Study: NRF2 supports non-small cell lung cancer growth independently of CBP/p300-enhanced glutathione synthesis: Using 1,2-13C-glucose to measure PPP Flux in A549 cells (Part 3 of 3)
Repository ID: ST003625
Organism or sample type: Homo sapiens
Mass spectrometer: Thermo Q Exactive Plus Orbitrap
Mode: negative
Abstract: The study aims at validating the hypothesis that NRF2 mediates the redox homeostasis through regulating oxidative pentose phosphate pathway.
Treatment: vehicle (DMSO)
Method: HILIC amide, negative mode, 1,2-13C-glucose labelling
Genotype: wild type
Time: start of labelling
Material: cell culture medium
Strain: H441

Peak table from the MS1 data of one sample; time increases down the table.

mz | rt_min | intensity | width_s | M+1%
328.060 | 7.42 | 5.9e4 | 3 | -
155.007 | 7.42 | 9.8e4 | 6 | -
362.933 | 7.42 | 5.9e4 | 8 | -
95.980 | 7.43 | 5.8e4 | 9 | -
154.994 | 7.43 | 1.3e5 | 20 | -
116.923 | 7.43 | 6.0e4 | 7 | -
266.078 | 7.44 | 5.9e4 | 9 | -
94.979 | 7.44 | 1.0e6 | 1 | -
94.979 | 7.46 | 1.1e6 | 1 | -
76.969 | 7.46 | 1.2e5 | 5 | -
377.062 | 7.46 | 1.1e5 | 2 | -
243.033 | 7.46 | 6.8e4 | 3 | -
154.938 | 7.46 | 9.9e4 | 7 | -
172.883 | 7.47 | 6.8e4 | 7 | -
116.886 | 7.47 | 6.5e4 | 7 | -
125.899 | 7.49 | 2.0e5 | 4 | -
217.011 | 7.50 | 1.0e5 | 11 | -
135.944 | 7.50 | 6.6e5 | 5 | -
155.007 | 7.50 | 1.1e5 | 7 | -
172.965 | 7.50 | 7.0e4 | 6 | -
94.979 | 7.51 | 1.2e6 | 2 | -
62.003 | 7.51 | 2.4e5 | 4 | -
61.032 | 7.51 | 5.8e4 | 4 | -
135.944 | 7.52 | 6.7e5 | 1 | -
134.046 | 7.53 | 4.6e5 | 15 | -
61.971 | 7.53 | 1.8e5 | 2 | -
430.835 | 7.53 | 6.5e4 | 11 | -
428.837 | 7.53 | 7.1e4 | 10 | -
62.020 | 7.54 | 1.4e5 | 9 | -
137.026 | 7.54 | 9.3e4 | 7 | -
154.940 | 7.54 | 8.5e4 | 2 | -
155.008 | 7.54 | 8.2e4 | 3 | -
243.033 | 7.54 | 5.7e4 | 5 | -
76.969 | 7.55 | 1.1e5 | 5 | -
125.899 | 7.56 | 1.8e5 | 3 | -
339.327 | 7.56 | 5.9e4 | 12 | -
155.063 | 7.56 | 1.0e5 | 8 | -
173.031 | 7.56 | 6.3e4 | 8 | -
116.968 | 7.57 | 6.7e4 | 8 | -
135.944 | 7.58 | 6.7e5 | 7 | -
